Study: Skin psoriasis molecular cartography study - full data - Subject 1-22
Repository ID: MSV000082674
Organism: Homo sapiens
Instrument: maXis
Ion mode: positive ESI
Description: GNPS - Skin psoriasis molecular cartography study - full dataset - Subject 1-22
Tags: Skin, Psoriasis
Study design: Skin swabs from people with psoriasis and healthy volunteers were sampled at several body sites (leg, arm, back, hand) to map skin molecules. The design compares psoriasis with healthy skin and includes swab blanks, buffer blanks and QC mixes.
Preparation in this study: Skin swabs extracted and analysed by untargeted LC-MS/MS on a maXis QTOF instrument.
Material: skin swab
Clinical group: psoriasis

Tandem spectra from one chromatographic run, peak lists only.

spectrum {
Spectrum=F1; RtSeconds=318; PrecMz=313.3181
183.0090 | 9
199.0804 | 9
199.1221 | 11
219.1495 | 4
243.1697 | 10
250.9959 | 3
268.2616 | 52
269.2698 | 8
313.3183 | 100
}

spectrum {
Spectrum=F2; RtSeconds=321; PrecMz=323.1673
151.0775 | 61
171.0806 | 92
177.0796 | 63
183.0844 | 61
201.0915 | 63
202.0968 | 63
203.1087 | 100
244.1264 | 35
245.2861 | 80
281.1210 | 46
287.0464 | 77
321.2039 | 90
}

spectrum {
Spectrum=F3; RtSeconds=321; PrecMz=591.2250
137.0520 | 17
175.0754 | 18
175.0875 | 17
177.0532 | 14
182.0561 | 29
189.0839 | 18
203.1062 | 30
205.0479 | 18
247.0618 | 100
254.1022 | 19
296.8712 | 20
316.0643 | 15
369.0075 | 15
510.0368 | 24
}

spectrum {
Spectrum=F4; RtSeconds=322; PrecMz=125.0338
84.9593 | 86
125.0308 | 100
}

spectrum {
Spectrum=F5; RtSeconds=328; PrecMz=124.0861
115.8957 | 4
124.0881 | 100
}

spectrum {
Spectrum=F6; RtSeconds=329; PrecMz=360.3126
132.1019 | 29
164.8728 | 6
183.1015 | 12
231.9241 | 13
250.1704 | 8
255.2285 | 25
259.1106 | 10
277.0033 | 11
289.9176 | 7
322.2702 | 10
327.2153 | 3
344.2480 | 13
345.2456 | 12
360.3072 | 100
}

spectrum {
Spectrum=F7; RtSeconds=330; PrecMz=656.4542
135.1200 | 7
177.1159 | 6
199.1160 | 6
209.1150 | 7
252.2697 | 14
282.2797 | 100
283.2825 | 9
300.2918 | 70
301.2903 | 10
302.2885 | 5
380.1530 | 7
389.2346 | 5
450.9277 | 5
599.4301 | 5
}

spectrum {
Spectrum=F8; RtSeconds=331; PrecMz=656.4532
133.0842 | 27
263.0813 | 22
264.2668 | 23
282.2776 | 100
283.2873 | 20
300.2899 | 66
301.2912 | 20
379.1481 | 24
398.2350 | 29
452.3104 | 24
514.0172 | 24
585.2626 | 22
609.4058 | 23
623.4139 | 20
}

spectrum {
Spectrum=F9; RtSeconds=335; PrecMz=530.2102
171.1195 | 18
183.0809 | 23
279.1698 | 17
337.2373 | 22
343.2399 | 21
380.1128 | 16
415.1490 | 64
417.1508 | 30
433.1588 | 22
448.1749 | 18
489.1793 | 100
490.1950 | 28
491.0777 | 23
491.1768 | 38
}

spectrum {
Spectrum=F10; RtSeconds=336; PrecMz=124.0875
122.0221 | 4
124.0864 | 100
}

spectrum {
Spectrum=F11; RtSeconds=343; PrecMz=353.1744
147.0839 | 12
262.2306 | 8
268.0593 | 17
274.1597 | 18
284.2405 | 10
293.1526 | 31
313.1809 | 52
330.9217 | 10
331.1437 | 11
331.1970 | 100
331.3061 | 62
332.3089 | 14
335.2899 | 17
351.1846 | 12
}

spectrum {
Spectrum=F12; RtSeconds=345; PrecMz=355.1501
161.1340 | 29
167.0417 | 28
245.8914 | 25
255.2321 | 48
261.2061 | 21
263.2314 | 29
275.1942 | 19
293.0905 | 24
313.2904 | 21
314.1946 | 20
331.3060 | 91
332.3005 | 37
353.2639 | 19
355.1517 | 100
}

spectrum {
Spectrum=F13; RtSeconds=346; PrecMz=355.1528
119.0479 | 22
136.9250 | 18
221.1184 | 21
231.1383 | 24
233.2283 | 29
262.2000 | 18
275.2095 | 17
283.1323 | 23
313.1842 | 44
331.1932 | 36
331.3040 | 100
332.3088 | 23
339.1659 | 17
355.1486 | 41
}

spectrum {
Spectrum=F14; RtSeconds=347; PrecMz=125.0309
84.9578 | 22
102.9714 | 21
120.9797 | 42
125.0317 | 100
}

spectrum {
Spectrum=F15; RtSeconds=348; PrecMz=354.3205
95.0078 | 17
99.0438 | 18
119.0508 | 19
161.0578 | 17
169.1008 | 18
202.0925 | 28
240.2850 | 24
251.2147 | 15
273.0518 | 16
288.9222 | 17
313.1809 | 24
331.1443 | 23
331.3047 | 42
354.3159 | 100
}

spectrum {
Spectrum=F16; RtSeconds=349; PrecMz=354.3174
97.0999 | 22
117.0719 | 21
131.0779 | 20
133.1034 | 21
165.1588 | 18
169.1121 | 16
313.1873 | 17
313.2894 | 34
321.2119 | 16
331.1884 | 31
331.3081 | 100
332.3037 | 29
333.3178 | 13
354.3169 | 80
}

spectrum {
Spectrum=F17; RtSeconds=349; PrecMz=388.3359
80.9457 | 4
111.1141 | 5
211.0934 | 7
227.0579 | 4
255.2327 | 14
268.2259 | 4
269.2479 | 90
270.2522 | 19
282.2437 | 4
329.1965 | 5
331.2423 | 5
352.0763 | 6
388.3404 | 100
}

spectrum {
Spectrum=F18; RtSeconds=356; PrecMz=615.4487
174.1367 | 8
195.1258 | 12
207.1096 | 9
259.1609 | 7
301.2248 | 7
309.2796 | 7
311.2903 | 7
319.2230 | 100
320.2316 | 19
321.2358 | 7
351.1569 | 7
355.1556 | 7
415.2683 | 12
554.1995 | 7
}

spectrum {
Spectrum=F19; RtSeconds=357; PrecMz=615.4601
89.0577 | 14
125.0591 | 19
133.0831 | 31
139.1183 | 27
177.1322 | 14
239.1450 | 14
293.1952 | 14
301.2194 | 14
311.2794 | 20
319.2219 | 100
355.2484 | 14
395.2767 | 16
514.2264 | 14
579.3625 | 15
}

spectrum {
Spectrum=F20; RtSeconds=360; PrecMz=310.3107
95.0905 | 7
151.1190 | 19
167.0934 | 12
207.0663 | 14
213.0322 | 17
263.2769 | 13
280.2899 | 9
284.1917 | 9
291.1932 | 11
295.2243 | 9
310.3141 | 100
}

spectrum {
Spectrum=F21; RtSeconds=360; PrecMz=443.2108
117.0934 | 11
175.1452 | 13
195.1258 | 12
199.1001 | 9
224.0882 | 8
281.2396 | 9
291.1967 | 12
308.2929 | 11
318.1409 | 10
363.3119 | 15
364.3475 | 9
437.1751 | 9
437.7496 | 8
443.2073 | 100
}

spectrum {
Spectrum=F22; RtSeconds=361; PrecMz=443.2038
143.1088 | 7
181.1585 | 6
185.1637 | 6
196.1205 | 4
203.1502 | 7
223.0459 | 6
327.1893 | 5
363.2555 | 6
373.2227 | 8
387.2106 | 6
405.1761 | 6
408.3314 | 5
414.3465 | 5
443.2045 | 100
}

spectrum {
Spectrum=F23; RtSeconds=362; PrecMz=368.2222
91.0487 | 16
104.0598 | 6
203.1220 | 11
268.2271 | 13
316.2585 | 13
321.1607 | 21
327.2009 | 100
328.2006 | 11
329.1925 | 9
345.2076 | 81
346.2077 | 40
347.2012 | 43
361.2344 | 23
363.2275 | 21
}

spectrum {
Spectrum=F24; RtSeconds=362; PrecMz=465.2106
96.0919 | 20
123.0800 | 18
163.0217 | 16
241.0308 | 12
279.2365 | 13
359.2183 | 11
385.2896 | 100
386.2949 | 50
419.1885 | 11
437.2005 | 13
439.2028 | 11
442.1985 | 15
460.1572 | 11
460.1981 | 13
}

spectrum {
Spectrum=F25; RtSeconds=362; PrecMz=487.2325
177.0764 | 9
222.9707 | 5
298.2717 | 4
326.2883 | 4
366.1566 | 6
419.1723 | 17
420.1848 | 6
432.2732 | 7
437.1925 | 12
442.1823 | 7
443.1880 | 10
460.2025 | 10
461.1980 | 6
487.2318 | 100
}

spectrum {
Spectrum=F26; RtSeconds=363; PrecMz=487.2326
142.9369 | 8
165.0890 | 7
231.1218 | 6
315.0856 | 5
339.1435 | 6
359.1991 | 7
366.1407 | 7
383.1536 | 6
411.2390 | 5
419.1710 | 11
424.1895 | 6
437.1852 | 8
442.2230 | 6
487.2325 | 100
}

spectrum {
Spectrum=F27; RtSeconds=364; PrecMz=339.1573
165.1239 | 5
207.1764 | 11
270.1398 | 8
280.1384 | 6
280.1524 | 9
299.1912 | 6
318.8856 | 3
337.1475 | 13
337.2282 | 7
339.1545 | 100
}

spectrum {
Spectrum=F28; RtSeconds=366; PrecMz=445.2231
107.0820 | 12
116.0704 | 13
195.1220 | 13
202.9627 | 71
220.9749 | 37
221.9669 | 16
315.0896 | 27
327.2471 | 11
333.0964 | 73
334.1001 | 18
363.3175 | 25
399.1733 | 12
419.1725 | 24
445.2271 | 100
}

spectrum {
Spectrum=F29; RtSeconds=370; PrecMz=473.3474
132.1025 | 9
133.0911 | 12
143.1115 | 9
147.0773 | 9
171.1096 | 11
194.9348 | 9
198.1155 | 15
303.0611 | 11
348.2714 | 14
349.1753 | 8
369.1648 | 11
371.1628 | 11
399.1758 | 9
473.3517 | 100
}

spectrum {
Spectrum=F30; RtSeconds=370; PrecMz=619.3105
245.9341 | 4
246.9218 | 3
267.9405 | 5
289.9364 | 3
290.9258 | 4
331.9576 | 5
393.9706 | 3
455.9905 | 6
475.9984 | 5
477.9950 | 3
499.3655 | 9
540.0093 | 13
558.0106 | 4
619.3096 | 100
}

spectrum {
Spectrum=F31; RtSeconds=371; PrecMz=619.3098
228.9128 | 2
267.9386 | 2
287.9608 | 2
309.9507 | 2
351.9615 | 3
393.9679 | 4
413.9739 | 2
455.9850 | 2
475.9916 | 3
477.9901 | 2
499.3581 | 5
540.0027 | 6
558.0250 | 2
619.3088 | 100
}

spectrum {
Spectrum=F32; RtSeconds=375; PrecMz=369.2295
106.0462 | 5
107.0696 | 100
119.0012 | 7
187.0251 | 26
189.0165 | 7
248.0963 | 7
280.1540 | 7
289.2762 | 13
290.2819 | 8
351.2939 | 9
353.0508 | 5
367.2402 | 5
}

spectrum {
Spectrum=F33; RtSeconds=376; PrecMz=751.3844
113.0604 | 6
153.0854 | 7
195.1308 | 7
222.1460 | 6
227.1929 | 6
254.1722 | 8
275.0724 | 10
300.1356 | 6
301.1601 | 5
309.2808 | 14
631.4337 | 11
632.4368 | 8
671.5353 | 7
751.3928 | 100
}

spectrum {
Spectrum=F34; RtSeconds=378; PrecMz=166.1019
123.1197 | 99
148.0868 | 100
162.0070 | 57
}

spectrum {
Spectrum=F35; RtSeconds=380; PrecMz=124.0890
123.0903 | 11
124.0370 | 20
124.0866 | 100
}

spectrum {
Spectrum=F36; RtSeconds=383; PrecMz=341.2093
189.0898 | 34
199.0318 | 69
211.1422 | 31
238.9745 | 31
270.1409 | 29
275.1558 | 11
281.2336 | 34
283.2609 | 21
339.1994 | 23
339.2895 | 27
341.2131 | 100
}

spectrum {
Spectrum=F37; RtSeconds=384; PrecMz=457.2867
85.0676 | 13
125.1287 | 14
154.9410 | 9
171.1091 | 13
177.1084 | 16
195.1212 | 27
205.0936 | 15
229.2077 | 18
260.1616 | 13
265.2391 | 11
271.2533 | 9
377.3237 | 100
378.3226 | 43
383.3027 | 15
}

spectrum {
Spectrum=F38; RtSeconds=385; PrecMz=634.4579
113.0588 | 22
133.0882 | 39
135.1155 | 22
175.1085 | 20
177.1140 | 34
193.1220 | 23
209.1188 | 22
320.1855 | 22
333.1826 | 24
335.1197 | 19
385.1838 | 17
421.2931 | 17
617.4237 | 43
634.4529 | 100
}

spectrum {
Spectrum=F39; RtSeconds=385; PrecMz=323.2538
149.1265 | 93
165.1616 | 68
193.0882 | 100
199.1750 | 93
265.1240 | 76
265.2653 | 53
283.2688 | 81
294.2117 | 75
304.2351 | 41
307.1351 | 64
307.2031 | 69
}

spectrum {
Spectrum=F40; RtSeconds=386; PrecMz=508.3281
164.1293 | 15
191.1149 | 21
193.1589 | 18
207.0726 | 18
210.0837 | 17
212.0247 | 23
309.2805 | 100
311.2856 | 22
317.2148 | 18
377.1731 | 15
406.1731 | 16
479.2219 | 18
506.3210 | 18
508.3303 | 96
}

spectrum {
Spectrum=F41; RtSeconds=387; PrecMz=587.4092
93.0670 | 7
101.0723 | 7
107.9678 | 7
132.1011 | 6
133.0814 | 11
241.2693 | 6
281.2513 | 6
325.2642 | 6
413.1901 | 7
461.1280 | 7
469.3325 | 6
473.3312 | 6
535.3076 | 7
587.4145 | 100
}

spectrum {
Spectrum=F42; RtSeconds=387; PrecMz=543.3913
109.1006 | 7
179.1419 | 5
237.0993 | 5
261.1212 | 6
287.1853 | 8
318.0609 | 5
337.2657 | 6
338.2410 | 6
346.2087 | 7
381.3159 | 7
383.1812 | 5
425.3275 | 7
511.3589 | 7
543.3863 | 100
}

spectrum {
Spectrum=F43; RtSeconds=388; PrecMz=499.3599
85.0998 | 9
178.1108 | 8
217.1462 | 7
221.1467 | 7
225.1623 | 6
239.1483 | 12
243.0465 | 5
353.1702 | 9
421.3531 | 35
433.1866 | 6
441.1437 | 5
441.2241 | 6
456.2418 | 10
499.3585 | 100
}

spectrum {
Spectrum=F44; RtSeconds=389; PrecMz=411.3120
91.0502 | 8
137.1341 | 11
139.0770 | 11
215.1818 | 10
222.0275 | 9
237.0174 | 8
291.1942 | 9
293.8025 | 4
309.2939 | 15
353.1808 | 7
353.2883 | 4
369.3618 | 6
386.0171 | 5
411.3099 | 100
}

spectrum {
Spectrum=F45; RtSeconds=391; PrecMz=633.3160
117.0938 | 5
126.0843 | 3
133.0847 | 9
237.0757 | 4
265.1427 | 4
303.1764 | 3
309.1722 | 3
337.3028 | 4
373.2685 | 4
441.3309 | 3
465.3178 | 4
513.3809 | 15
607.4294 | 3
633.3247 | 100
}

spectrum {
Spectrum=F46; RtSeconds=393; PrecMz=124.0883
123.0554 | 5
124.0354 | 36
124.0575 | 6
124.0868 | 100
}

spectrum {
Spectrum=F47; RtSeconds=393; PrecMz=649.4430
163.1345 | 53
175.1472 | 45
182.1206 | 42
221.1466 | 43
269.2475 | 42
318.1938 | 50
321.2372 | 43
349.1856 | 56
363.3110 | 45
471.2835 | 67
499.3104 | 48
554.4357 | 42
570.4562 | 45
571.4650 | 100
}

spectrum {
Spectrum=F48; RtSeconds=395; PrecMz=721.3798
117.0933 | 5
141.0893 | 4
211.0517 | 4
237.0598 | 3
291.1753 | 4
309.1267 | 4
327.1222 | 4
451.2849 | 4
482.1744 | 3
601.4288 | 15
602.4314 | 5
617.0037 | 3
641.4871 | 7
721.3807 | 100
}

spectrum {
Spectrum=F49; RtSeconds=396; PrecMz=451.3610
89.0615 | 27
112.1181 | 12
117.0908 | 15
133.0865 | 63
177.1106 | 28
221.1390 | 19
231.0976 | 12
239.1567 | 17
257.2445 | 26
283.1838 | 16
301.2704 | 13
371.2325 | 16
449.2921 | 12
451.3576 | 100
}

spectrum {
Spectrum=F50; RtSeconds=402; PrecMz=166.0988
107.0641 | 13
124.0798 | 12
166.0979 | 100
}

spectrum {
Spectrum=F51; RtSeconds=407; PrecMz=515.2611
124.1195 | 4
186.1310 | 3
195.1234 | 3
225.1095 | 3
239.1526 | 3
251.2462 | 4
303.2184 | 3
309.1923 | 3
383.2165 | 3
399.2936 | 6
447.2155 | 3
453.3325 | 3
513.3488 | 8
515.2572 | 100
}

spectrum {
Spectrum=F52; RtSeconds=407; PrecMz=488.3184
133.0836 | 23
177.1180 | 10
189.1611 | 11
195.1243 | 16
254.0992 | 9
255.2202 | 12
255.2427 | 11
347.0422 | 7
391.3428 | 100
392.3455 | 14
393.3462 | 8
408.3754 | 16
409.3773 | 14
486.2486 | 8
}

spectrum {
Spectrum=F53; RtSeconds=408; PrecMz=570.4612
89.0597 | 6
133.0863 | 27
177.1094 | 27
199.2039 | 5
221.1357 | 5
226.0820 | 5
327.2026 | 5
371.2268 | 60
372.2213 | 9
553.4547 | 9
554.3707 | 9
567.3927 | 5
568.3563 | 5
570.4568 | 100
}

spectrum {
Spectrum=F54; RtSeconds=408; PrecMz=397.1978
89.0699 | 24
142.9385 | 20
169.0367 | 21
227.0331 | 18
295.1643 | 14
296.2944 | 36
331.1710 | 21
339.2990 | 15
353.3779 | 20
397.2022 | 100
}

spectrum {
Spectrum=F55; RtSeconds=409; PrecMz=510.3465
89.0573 | 7
100.0843 | 8
133.0842 | 13
177.1134 | 12
203.1461 | 7
271.1953 | 14
311.2977 | 100
312.2494 | 8
312.2974 | 23
315.2360 | 8
327.2041 | 40
329.2086 | 8
430.4018 | 10
431.3807 | 7
}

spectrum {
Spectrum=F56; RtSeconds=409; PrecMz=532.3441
95.0841 | 12
133.0857 | 30
135.1035 | 11
213.1823 | 11
239.1415 | 34
280.1245 | 11
285.2799 | 10
435.3712 | 85
436.3715 | 37
452.3960 | 100
453.3976 | 15
453.4303 | 14
513.3509 | 14
530.3607 | 12
}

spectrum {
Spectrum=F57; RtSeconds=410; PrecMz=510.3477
113.0639 | 13
135.0815 | 15
164.1425 | 11
177.1186 | 18
191.1548 | 14
201.0532 | 10
311.2952 | 100
312.2949 | 49
327.1985 | 29
367.1968 | 11
397.2805 | 8
419.2626 | 9
431.1838 | 7
510.3535 | 59
}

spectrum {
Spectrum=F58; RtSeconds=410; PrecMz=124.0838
107.0608 | 7
124.0872 | 100
}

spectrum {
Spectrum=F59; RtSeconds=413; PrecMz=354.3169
87.0212 | 7
93.0376 | 8
111.1127 | 8
177.1363 | 9
245.1891 | 8
263.2375 | 11
296.1194 | 8
313.2900 | 18
313.3216 | 10
331.3023 | 100
332.3028 | 21
333.2909 | 8
349.3144 | 16
354.3191 | 72
}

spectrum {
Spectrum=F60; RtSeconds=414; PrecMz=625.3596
545.4025 | 100
546.4052 | 34
547.4057 | 7
622.0311 | 34
623.0257 | 15
}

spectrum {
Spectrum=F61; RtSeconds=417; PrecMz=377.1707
89.0620 | 24
97.0963 | 12
113.1314 | 17
127.1513 | 13
133.0847 | 27
145.0241 | 22
183.2086 | 16
195.1264 | 22
227.2341 | 16
243.1942 | 16
271.2567 | 17
315.2993 | 12
375.2280 | 16
377.1728 | 100
}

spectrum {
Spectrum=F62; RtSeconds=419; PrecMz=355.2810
75.0433 | 2
99.0633 | 2
111.1143 | 4
117.0686 | 2
239.0950 | 2
263.2325 | 3
313.2885 | 9
314.2967 | 2
331.3022 | 27
332.3045 | 3
349.3086 | 3
350.3206 | 2
353.2812 | 2
355.2802 | 100
}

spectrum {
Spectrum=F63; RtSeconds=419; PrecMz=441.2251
127.1446 | 6
142.9408 | 9
151.0946 | 6
174.9660 | 7
189.1346 | 9
223.0919 | 5
231.0522 | 10
259.1497 | 5
304.1794 | 8
313.2507 | 8
363.2267 | 5
423.2620 | 6
439.3191 | 6
441.2262 | 100
}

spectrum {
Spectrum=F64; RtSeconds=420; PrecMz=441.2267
96.0891 | 11
151.0977 | 9
153.0993 | 13
159.1194 | 14
189.1567 | 13
221.1859 | 14
235.1582 | 10
268.1769 | 19
288.1834 | 9
311.2531 | 10
349.2852 | 10
361.3317 | 10
439.3045 | 12
441.2262 | 100
}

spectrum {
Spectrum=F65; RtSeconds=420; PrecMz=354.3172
97.0462 | 8
113.0759 | 8
117.0723 | 12
123.1218 | 7
147.0834 | 11
161.1306 | 13
249.1525 | 9
263.2336 | 29
295.2874 | 8
313.2854 | 9
331.3029 | 100
332.3112 | 22
349.3186 | 18
354.3153 | 70
}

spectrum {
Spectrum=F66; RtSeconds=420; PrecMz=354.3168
97.1058 | 5
99.0604 | 6
117.0741 | 7
121.0685 | 8
131.0865 | 6
245.2249 | 6
263.2326 | 5
313.2899 | 9
314.2978 | 5
331.3031 | 100
332.3009 | 8
337.3014 | 7
349.3085 | 18
354.3174 | 82
}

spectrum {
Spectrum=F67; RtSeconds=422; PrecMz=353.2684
97.1012 | 10
113.0782 | 9
117.0748 | 8
145.1045 | 18
159.1139 | 11
239.1317 | 9
279.1553 | 11
281.1189 | 10
313.2995 | 15
329.3001 | 9
331.3031 | 100
351.2510 | 13
351.2749 | 12
353.2711 | 70
}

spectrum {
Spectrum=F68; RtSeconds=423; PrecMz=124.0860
123.0909 | 12
124.0361 | 21
124.0855 | 100
124.1371 | 2
}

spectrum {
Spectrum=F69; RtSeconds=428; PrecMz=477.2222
127.0802 | 7
146.0527 | 7
251.0466 | 12
279.0670 | 40
280.0708 | 9
283.1772 | 21
307.1055 | 20
363.1758 | 21
365.1803 | 8
383.3059 | 12
389.1692 | 8
420.2352 | 11
475.2944 | 8
477.2207 | 100
}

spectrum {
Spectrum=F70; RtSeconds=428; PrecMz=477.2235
109.0985 | 9
169.1161 | 5
251.0470 | 30
252.0482 | 7
279.0624 | 19
283.1715 | 14
307.1058 | 20
331.2580 | 5
363.1729 | 28
364.1516 | 5
389.1616 | 7
419.2370 | 18
475.2968 | 10
477.2259 | 100
}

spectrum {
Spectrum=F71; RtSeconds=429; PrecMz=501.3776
91.0572 | 4
169.0400 | 6
195.1243 | 7
227.0452 | 5
238.2320 | 6
299.2973 | 4
323.1856 | 4
344.1427 | 5
405.3578 | 12
467.3341 | 6
483.2850 | 4
499.2535 | 6
499.3489 | 5
501.3755 | 100
}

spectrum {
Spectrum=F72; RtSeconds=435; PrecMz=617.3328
215.1400 | 1
230.1417 | 1
265.1030 | 1
283.1162 | 2
336.1796 | 1
497.3784 | 8
498.3833 | 2
513.3717 | 1
522.4680 | 1
537.3646 | 3
538.3720 | 1
558.0209 | 1
615.3785 | 1
617.3310 | 100
}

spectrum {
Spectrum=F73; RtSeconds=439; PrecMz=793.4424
117.0959 | 3
133.0797 | 4
199.1419 | 2
629.4534 | 3
673.4792 | 13
674.4634 | 3
674.5059 | 3
691.4914 | 2
692.5010 | 11
693.4386 | 2
693.4995 | 5
747.4424 | 2
789.4517 | 2
793.4371 | 100
}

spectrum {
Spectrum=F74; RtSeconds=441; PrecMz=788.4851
127.1046 | 5
171.0636 | 4
291.1642 | 5
469.3322 | 7
673.4852 | 5
677.4730 | 5
691.4932 | 100
692.5020 | 33
693.4946 | 13
}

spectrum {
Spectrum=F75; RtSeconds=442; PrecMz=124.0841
115.9656 | 3
124.0867 | 100
}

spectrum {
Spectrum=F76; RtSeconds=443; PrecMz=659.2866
119.0838 | 4
123.1181 | 4
149.0887 | 4
176.1387 | 4
227.1309 | 4
306.0224 | 4
338.0194 | 4
339.3146 | 4
391.1738 | 6
394.0939 | 4
446.3026 | 4
521.1089 | 4
640.3177 | 4
659.2833 | 100
}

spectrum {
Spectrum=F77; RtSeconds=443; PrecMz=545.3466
123.0442 | 25
175.1001 | 16
177.1135 | 52
255.1595 | 27
256.1777 | 19
257.2620 | 23
311.1417 | 15
333.2414 | 20
436.3188 | 19
471.3204 | 16
473.2906 | 20
508.3721 | 18
528.4261 | 19
545.3403 | 100
}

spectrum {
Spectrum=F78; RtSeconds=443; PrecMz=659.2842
115.0749 | 4
122.0688 | 5
155.0999 | 5
170.1179 | 6
227.1296 | 5
365.1860 | 5
456.0818 | 4
473.4023 | 4
553.3444 | 6
603.2247 | 5
640.3039 | 5
657.4487 | 5
657.5106 | 4
659.2902 | 100
}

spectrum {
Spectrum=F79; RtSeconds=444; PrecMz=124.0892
123.0845 | 2
124.0372 | 11
124.0859 | 100
124.3282 | 1
}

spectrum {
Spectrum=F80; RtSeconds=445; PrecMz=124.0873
107.0605 | 4
124.0875 | 100
}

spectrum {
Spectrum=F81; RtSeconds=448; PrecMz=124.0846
123.0637 | 4
123.0891 | 13
124.0376 | 14
124.0866 | 100
124.1296 | 3
}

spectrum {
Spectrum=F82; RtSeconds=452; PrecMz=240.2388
81.0684 | 18
85.0985 | 25
93.0677 | 16
95.0847 | 100
97.1025 | 11
102.1001 | 22
109.1026 | 29
123.1169 | 18
125.1287 | 12
137.1368 | 16
151.1473 | 12
173.1066 | 11
179.1787 | 16
198.1124 | 16
}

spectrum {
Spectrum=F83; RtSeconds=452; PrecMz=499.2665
93.0707 | 10
107.0645 | 9
141.0529 | 7
185.1138 | 7
233.1832 | 9
235.1849 | 7
249.1901 | 7
263.2281 | 9
273.1671 | 8
481.4053 | 7
497.2624 | 10
497.2952 | 9
497.3663 | 20
499.2662 | 100
}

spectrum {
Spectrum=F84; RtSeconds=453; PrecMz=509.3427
101.0627 | 6
175.1456 | 5
177.1116 | 9
217.1128 | 5
283.1815 | 9
284.1842 | 6
313.2213 | 6
327.2246 | 6
342.2455 | 7
493.4083 | 59
494.4125 | 7
507.3414 | 18
507.3784 | 8
509.3458 | 100
}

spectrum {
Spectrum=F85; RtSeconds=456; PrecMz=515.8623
89.0568 | 41
90.0654 | 15
133.0854 | 100
157.0510 | 16
177.1165 | 53
227.1299 | 28
283.1662 | 15
313.3052 | 15
355.2997 | 15
357.3239 | 15
375.2001 | 17
377.2095 | 19
419.3756 | 45
515.8682 | 28
}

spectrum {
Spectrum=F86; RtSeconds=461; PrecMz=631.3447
86.0984 | 2
132.0992 | 4
181.0867 | 3
213.1234 | 2
227.1755 | 2
239.0852 | 4
331.2634 | 3
409.3490 | 2
412.3298 | 2
425.3353 | 3
511.3962 | 7
512.4036 | 2
551.4565 | 2
631.3455 | 100
}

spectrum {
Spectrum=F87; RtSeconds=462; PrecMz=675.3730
115.0712 | 2
131.0747 | 2
227.1298 | 2
233.1810 | 2
236.1581 | 2
239.0846 | 3
277.1374 | 2
353.2517 | 3
511.3889 | 2
555.4216 | 10
556.4303 | 5
595.4224 | 2
595.4655 | 2
675.3719 | 100
}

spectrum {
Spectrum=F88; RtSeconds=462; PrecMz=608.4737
123.0777 | 7
177.1144 | 9
183.1367 | 7
247.1125 | 8
309.2763 | 83
310.2846 | 10
311.3017 | 12
359.2544 | 8
360.3107 | 7
377.3076 | 7
529.4051 | 100
529.5815 | 7
530.3967 | 24
608.4770 | 34
}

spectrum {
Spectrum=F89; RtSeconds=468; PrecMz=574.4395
225.1502 | 7
249.1050 | 6
278.2806 | 5
362.2697 | 4
395.3166 | 6
431.3242 | 4
455.3613 | 5
463.9093 | 5
537.3558 | 6
555.4067 | 4
571.4215 | 7
572.3284 | 4
572.8591 | 6
574.4383 | 100
}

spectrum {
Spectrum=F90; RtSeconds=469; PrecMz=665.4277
89.0592 | 8
167.1384 | 7
173.0826 | 7
175.1225 | 7
228.1304 | 7
255.1578 | 8
325.2845 | 8
409.1817 | 9
433.2822 | 7
631.4492 | 10
645.9109 | 7
663.4062 | 17
663.4551 | 17
665.4263 | 100
}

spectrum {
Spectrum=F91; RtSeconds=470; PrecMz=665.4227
101.0706 | 9
117.0874 | 6
139.0074 | 6
309.0810 | 6
310.2750 | 5
353.0186 | 8
409.1918 | 6
469.3773 | 6
477.3091 | 5
643.5878 | 9
663.4080 | 6
663.4575 | 8
663.5046 | 6
665.4262 | 100
}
